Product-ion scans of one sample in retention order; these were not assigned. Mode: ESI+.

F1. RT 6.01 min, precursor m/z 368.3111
strong (>30%): 108.096 123.037 137.094 142.996 165.093 187.159 191.040 219.089 225.956 229.998 258.280 268.258 268.943 285.205 295.953 353.261 368.311
medium (5-30%): 100.978 105.995 119.078 120.986 147.114 169.083 224.144 256.954 260.919 297.101 331.111

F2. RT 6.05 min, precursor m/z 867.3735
strong (>30%): 453.166
medium (5-30%): 454.171 455.168
weak (<5%): 437.195 457.214

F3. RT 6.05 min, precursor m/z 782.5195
strong (>30%): 368.312 369.315 437.192
medium (5-30%): 158.988 226.073 244.908 295.074 300.942 354.973 367.230 368.013 368.177 368.207 369.377 370.219 370.308 371.199 393.154 425.228 438.191 450.451 453.156 487.516 620.360 671.748 707.020 751.573 775.956

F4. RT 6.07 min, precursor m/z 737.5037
strong (>30%): 437.191 737.503
medium (5-30%): 118.096 163.077 175.131 177.106 207.126 233.176 253.102 294.114 325.198 350.264 438.201 439.193 453.162 454.177 485.826 597.732 665.865
weak (<5%): 196.069 281.109 321.234 325.159 352.925 437.007 506.839 555.242 719.501

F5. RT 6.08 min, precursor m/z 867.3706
strong (>30%): 437.190 453.165 454.170
medium (5-30%): 192.093 201.117 247.128 294.175 299.088 310.123 339.189 449.257 451.263 455.167 455.352 457.291 480.253 507.291 512.077 518.819 563.366 632.780 640.796 648.837 679.997 687.058 721.857 742.250 864.540

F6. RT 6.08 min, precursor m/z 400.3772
strong (>30%): 338.344 400.375
medium (5-30%): 95.083 102.092 103.094 119.083 125.913 131.000 175.102 180.091 184.939 194.187 197.991 243.944 251.158 254.012 274.960 279.190 293.050 307.957 310.032 331.205 336.928 339.344 340.347 341.363 398.356 398.421

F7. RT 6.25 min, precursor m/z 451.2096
strong (>30%): 451.208
medium (5-30%): 83.961 111.087 129.138 135.118 170.128 189.166 199.143 200.206 201.097 226.070 240.891 243.921 276.158 279.000 279.945 280.908 288.880 291.205 296.939 302.165 306.178 309.072 314.060 342.912 361.212 370.893 449.262

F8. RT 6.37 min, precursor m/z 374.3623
strong (>30%): 312.324 313.329 374.360
medium (5-30%): 96.922 97.104 102.090 108.054 132.104 140.987 146.114 150.109 175.212 179.220 179.983 187.118 191.111 199.030 213.161 223.033 276.231 311.968 312.918 313.383 314.334 324.329 326.886 347.267 356.341

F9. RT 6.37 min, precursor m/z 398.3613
strong (>30%): 336.324 338.341 396.345 398.361
medium (5-30%): 65.050 95.083 105.067 109.068 123.041 130.998 133.062 135.114 150.111 169.093 191.106 207.945 225.938 263.164 279.126 294.181 301.249 338.177 339.341 350.050 353.155 380.366 381.356 382.354

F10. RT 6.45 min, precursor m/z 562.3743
strong (>30%): 104.102 105.110 121.065 178.018 190.004 204.957 219.083 234.039 295.148 334.177 337.160 339.327 347.178 349.153 352.318 368.214 380.017 396.923 399.175 427.269 430.943 432.862 436.011 527.434 528.435 529.369 559.323 562.379

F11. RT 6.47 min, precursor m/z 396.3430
strong (>30%): 138.044 140.140 149.132 159.108 171.064 175.038 194.913 207.094 212.012 224.093 225.146 241.033 242.060 256.915 259.129 271.023 279.007 296.295 336.320 340.329 367.294 380.203 396.345
medium (5-30%): 168.112 211.062 296.322 352.154 382.351

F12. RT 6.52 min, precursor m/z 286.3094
strong (>30%): 131.002 286.312
medium (5-30%): 98.979 105.069 120.088 130.121 133.108 134.942 137.094 149.011 150.084 150.941 151.117 161.985 166.069 177.026 179.101 179.938 198.932 217.075 217.193 223.069 229.093 231.086 234.950 235.060 268.304 284.318

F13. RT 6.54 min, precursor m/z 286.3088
strong (>30%): 101.054 119.082 131.000 149.009 156.809 180.957 233.960 237.103 268.303 277.937 286.307
medium (5-30%): 105.032 107.088 112.988 117.064 138.964 145.100 159.105 175.070 176.989 184.973 185.900 195.016 195.094 211.108 230.185 247.118 284.324

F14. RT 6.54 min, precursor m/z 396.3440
strong (>30%): 338.346 396.342
medium (5-30%): 95.085 107.088 119.093 123.041 146.107 149.095 172.101 172.953 177.001 201.131 203.015 225.161 226.917 242.248 252.149 269.018 282.950 287.950 296.292 308.106 311.192 337.244 338.382 341.259 358.155 382.364

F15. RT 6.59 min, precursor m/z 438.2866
strong (>30%): 133.085 155.013 298.960 345.175 348.916 435.311 436.189 436.368 438.285
medium (5-30%): 117.095 121.072 171.069 180.147 211.193 235.149 276.235 281.169 290.154 302.899 332.235 337.190 345.203 366.315 397.904 398.238 401.179 435.269 436.343

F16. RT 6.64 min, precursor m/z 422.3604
strong (>30%): 422.356
medium (5-30%): 81.990 108.027 109.101 122.105 126.032 141.070 151.077 172.948 177.124 193.103 195.135 197.134 238.158 249.124 251.134 253.104 258.090 267.964 283.107 292.177 328.086 359.195 362.250 374.238 376.212 388.306 420.218

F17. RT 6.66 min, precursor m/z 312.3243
strong (>30%): 71.093 95.080 113.004 116.069 123.079 125.094 125.119 128.986 130.999 138.098 140.137 149.088 152.957 155.074 161.100 167.142 170.980 172.976 176.926 177.005 187.112 200.138 201.080 211.010 218.117 294.905 295.326 312.322

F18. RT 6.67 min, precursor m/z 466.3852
strong (>30%): 168.075 365.188 466.382
medium (5-30%): 133.066 139.072 142.081 149.136 150.064 153.098 191.075 207.131 213.100 237.155 241.066 253.180 276.277 281.095 291.280 300.023 305.937 328.969 365.313 372.161 395.117 401.185 419.179 463.307 464.302

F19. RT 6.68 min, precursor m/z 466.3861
strong (>30%): 466.384
medium (5-30%): 109.006 119.089 156.082 168.074 181.085 195.063 224.090 233.114 236.160 243.039 250.962 254.951 289.022 294.933 295.199 309.128 313.330 353.302 359.252 361.190 367.233 389.315 403.320 428.228 463.294 464.302 464.340

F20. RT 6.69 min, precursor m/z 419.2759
strong (>30%): 95.084 109.101 153.041 169.192 187.115 190.114 191.136 221.064 223.111 249.184 270.947 271.069 276.198 282.010 284.304 284.942 302.861 303.193 311.294 317.193 326.343 331.197 332.920 341.185 360.215 417.234 417.266 419.277

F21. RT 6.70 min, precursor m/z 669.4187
strong (>30%): 669.418
medium (5-30%): 123.042 133.099 181.082 224.138 237.116 263.100 267.154 283.105 301.142 303.222 313.183 317.211 323.145 333.280 352.315 357.149 374.921 389.041 392.314 403.238 437.156 441.335 465.099 480.532 555.973 622.409 629.405

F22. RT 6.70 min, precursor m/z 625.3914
strong (>30%): 625.394
medium (5-30%): 112.080 135.081 167.112 237.100 239.146 257.302 261.186 268.297 270.313 300.973 321.133 321.276 330.336 352.323 352.939 357.147 362.933 378.343 381.346 382.229 389.045 467.244 518.301 582.045 599.109 623.308 623.402

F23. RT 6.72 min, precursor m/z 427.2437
strong (>30%): 109.068 149.130 309.272 311.293 367.223 368.231 369.240
medium (5-30%): 116.992 123.033 131.084 145.101 147.073 147.112 161.092 174.149 193.141 195.103 228.976 247.162 247.967 255.117 283.028 299.063 302.964 329.028 369.231 424.385 425.388

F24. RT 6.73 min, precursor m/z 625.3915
strong (>30%): 625.390
medium (5-30%): 72.906 177.104 200.170 256.261 269.204 278.987 281.136 307.193 337.201 341.068 341.212 345.190 349.173 361.176 389.234 404.474 423.191 426.169 464.881 468.867 472.845 482.296 487.314 499.507 540.256 555.293 623.397

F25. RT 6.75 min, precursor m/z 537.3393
strong (>30%): 537.342
medium (5-30%): 109.102 137.057 155.104 179.105 182.118 256.014 258.309 275.112 279.114 286.316 288.976 289.151 296.121 298.142 321.173 325.223 335.191 347.902 349.184 354.216 367.218 418.125 426.173 446.288 482.428 496.953 535.286

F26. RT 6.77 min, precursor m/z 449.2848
strong (>30%): 449.289
medium (5-30%): 107.084 157.099 173.127 203.056 207.172 214.127 219.095 249.179 258.028 260.958 262.149 276.980 280.288 308.104 309.808 311.235 311.959 335.209 338.076 350.853 375.249 377.191 379.161 384.411 387.160 405.196 447.301

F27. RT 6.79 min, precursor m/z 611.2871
strong (>30%): 611.287
medium (5-30%): 120.086 123.035 131.072 192.085 217.138 220.946 251.121 267.125 297.146 303.905 310.165 331.144 348.735 369.179 434.713 451.496 464.384 468.364 492.650 522.652 537.171 538.249 538.320 549.153 565.286 567.303 568.302

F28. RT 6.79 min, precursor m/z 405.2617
strong (>30%): 405.263
medium (5-30%): 119.089 123.119 133.070 170.068 177.125 187.072 191.065 192.131 217.044 231.961 233.121 261.125 262.156 273.167 277.152 291.097 293.138 315.187 341.356 343.192 346.304 366.212 387.175 387.229 402.406 403.218 403.404

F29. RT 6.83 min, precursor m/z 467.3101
strong (>30%): 112.048 122.068 153.024 165.088 168.081 182.053 216.047 227.215 303.117 308.170 324.143 367.222 372.278 382.317 389.272 394.086 412.264 419.187 427.242 427.277 436.331 459.740 460.154 464.069 465.253 465.295 465.310 467.305

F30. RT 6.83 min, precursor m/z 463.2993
strong (>30%): 150.065 168.077 328.122 383.151 463.302
medium (5-30%): 97.073 98.984 107.965 123.112 155.101 161.128 202.927 210.011 217.040 223.126 249.102 262.145 292.297 316.162 323.667 350.229 350.923 360.990 400.202 401.166 427.299 461.250 461.286

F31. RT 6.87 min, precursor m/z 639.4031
strong (>30%): 139.070 187.077 199.115 204.114 212.998 262.178 279.206 309.218 334.196 363.167 367.219 368.230 369.177 369.211 415.004 436.934 480.727 501.416 525.171 533.112 581.232 582.252 585.376 636.432 636.452 637.313 637.405 639.402

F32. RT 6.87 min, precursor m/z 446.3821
strong (>30%): 446.384
medium (5-30%): 97.098 111.043 122.030 141.086 161.029 175.072 187.107 188.916 199.022 203.069 203.151 214.217 230.880 232.962 235.121 245.007 248.088 253.925 261.044 286.082 319.142 329.200 340.366 352.931 375.171 383.240 444.402

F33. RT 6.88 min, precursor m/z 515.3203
strong (>30%): 367.222 515.319
medium (5-30%): 123.119 167.137 179.075 193.020 219.180 220.180 235.130 258.273 264.130 271.324 272.292 274.269 306.094 320.850 328.122 335.186 337.178 359.233 365.142 365.180 369.165 400.094 405.222 409.150 450.860 513.815

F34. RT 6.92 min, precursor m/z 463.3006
strong (>30%): 463.304
medium (5-30%): 92.962 110.091 130.999 173.129 176.109 176.993 193.076 194.114 204.089 226.936 237.867 266.098 268.298 284.852 285.115 307.119 312.331 343.912 349.151 369.875 405.267 445.275 448.312 451.208 460.331 460.397 461.087

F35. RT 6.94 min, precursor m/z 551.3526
strong (>30%): 266.140 270.319 470.131 475.200 548.386 551.352
medium (5-30%): 124.086 133.101 139.070 164.919 190.081 208.063 209.075 209.127 242.196 294.172 335.161 352.865 367.322 388.237 390.184 395.067 412.229 437.222 458.198 534.195 539.313 549.399

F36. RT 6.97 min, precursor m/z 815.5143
strong (>30%): 184.070 184.100 185.073 266.163 274.088 275.098 301.097 302.934 367.214 586.774 598.076 815.517
medium (5-30%): 261.240 337.106 337.193 353.100 353.264 424.268 430.910 469.216 488.310 499.929 598.806 627.199 640.860 654.195 681.215 734.643

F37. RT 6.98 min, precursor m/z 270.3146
strong (>30%): 77.966 100.986 104.027 105.075 106.069 110.106 111.027 114.060 115.034 116.063 129.023 130.999 135.041 139.007 140.003 146.986 148.833 149.008 166.079 177.009 184.108 185.057 193.120 197.112 199.143 201.159 247.992 253.124

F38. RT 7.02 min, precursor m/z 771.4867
strong (>30%): 184.068 771.486
medium (5-30%): 121.059 181.083 207.097 209.073 218.916 221.133 259.174 291.060 301.137 325.134 352.320 352.903 365.170 367.273 367.357 404.251 407.366 415.237 456.951 529.280 547.317 559.151 568.091 576.805 588.243 673.262

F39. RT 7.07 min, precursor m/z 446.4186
strong (>30%): 384.382 385.375
medium (5-30%): 121.062 135.046 135.083 148.117 161.135 198.119 215.895 223.931 226.257 235.133 236.915 270.099 277.094 282.993 301.143 324.006 333.155 338.279 357.191 365.142 376.289 389.137 401.173 401.296 417.265 444.317

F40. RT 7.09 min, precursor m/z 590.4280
strong (>30%): 133.083 134.092 147.078 177.115 185.076 189.122 191.108 194.114 221.138 231.157 237.133 239.145 247.199 253.136 262.222 270.307 273.216 291.233 292.239 301.143 339.104 358.664 359.207 374.119 396.860 459.305 461.705 500.382

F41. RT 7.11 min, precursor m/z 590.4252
strong (>30%): 131.084 133.084 134.088 147.078 165.088 166.095 177.120 191.131 225.091 239.789 281.159 284.204 291.233 292.230 295.125 319.221 321.255 322.279 336.255 337.194 363.134 363.217 376.352 392.310 406.863 421.211 457.256 531.296

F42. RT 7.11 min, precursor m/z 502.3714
strong (>30%): 200.200 247.202 291.238 502.376
medium (5-30%): 54.025 133.032 139.108 209.109 223.102 233.157 246.084 254.884 263.125 266.218 286.312 319.072 326.937 327.135 333.175 342.175 345.238 363.160 414.855 435.131 441.281 445.256 458.197 485.299

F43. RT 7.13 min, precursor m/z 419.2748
strong (>30%): 419.278
medium (5-30%): 127.039 139.002 145.010 151.076 154.028 155.066 159.113 167.105 171.057 176.990 226.169 240.101 269.175 281.149 285.279 288.171 292.131 302.280 310.930 323.255 363.214 367.215 373.278 399.244 403.247 417.234 417.292

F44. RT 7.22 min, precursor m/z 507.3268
strong (>30%): 505.337 507.327
medium (5-30%): 136.061 150.067 165.050 167.983 177.127 198.047 208.143 213.126 233.117 234.176 236.102 237.118 267.196 284.217 292.974 295.159 322.122 322.197 338.300 339.119 349.139 399.896 447.313 461.355 472.806 505.428

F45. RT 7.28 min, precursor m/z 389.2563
strong (>30%): 118.087 123.117 125.059 133.083 144.086 152.048 152.997 159.112 207.033 207.114 231.140 235.109 250.965 251.126 256.122 262.166 273.980 286.928 296.325 309.128 327.153 343.966 369.238 373.173 386.387 387.190 387.229 389.251

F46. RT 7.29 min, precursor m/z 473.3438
strong (>30%): 473.345
medium (5-30%): 115.081 119.087 123.117 129.020 140.961 153.016 177.161 187.153 197.095 205.039 205.199 273.124 289.154 307.122 311.062 343.188 347.044 350.118 359.154 385.171 413.226 415.302 417.827 427.307 429.783 470.221 471.311

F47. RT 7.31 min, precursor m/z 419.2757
strong (>30%): 417.264 419.271
medium (5-30%): 92.058 109.103 137.087 148.016 179.106 183.035 192.100 193.075 212.003 227.058 252.911 273.173 279.163 284.905 285.164 300.093 306.265 308.089 322.668 325.161 331.194 331.233 343.232 386.332 403.241 417.275

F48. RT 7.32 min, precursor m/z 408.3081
strong (>30%): 105.069 110.999 124.998 125.092 139.084 155.077 157.128 161.095 169.083 173.103 181.080 191.098 204.960 214.896 236.153 239.124 242.931 249.017 268.121 270.312 278.171 281.232 313.091 319.139 333.221 347.245 351.157 373.315

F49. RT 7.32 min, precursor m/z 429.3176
strong (>30%): 311.299 429.315
medium (5-30%): 108.079 113.059 114.048 120.988 140.060 141.063 150.088 159.115 163.020 171.064 193.153 196.104 200.922 203.092 215.133 223.045 229.189 240.233 255.224 279.176 294.157 315.809 353.156 371.092 374.239 386.211

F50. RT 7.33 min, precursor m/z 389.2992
strong (>30%): 80.963 93.963 133.085 135.053 139.009 174.044 177.117 193.075 193.098 224.934 232.959 237.063 247.963 249.017 278.024 279.912 289.130 298.113 307.297 313.175 326.304 331.241 343.313 365.709 373.361 386.302 387.228 387.370

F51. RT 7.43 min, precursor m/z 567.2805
strong (>30%): 98.984 123.077 123.119 152.861 159.108 161.138 191.140 226.941 234.155 235.130 237.094 259.083 265.179 286.300 329.938 331.241 353.253 452.184 458.495 472.199 475.253 515.852 520.182 527.370 564.378 565.279 565.353 567.279

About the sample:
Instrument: maXis
This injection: setting: coral reef ARMS plate; material: scrape of organisms from ARMS plate
Dataset: Indonesian Coral Reef ARMS
Repository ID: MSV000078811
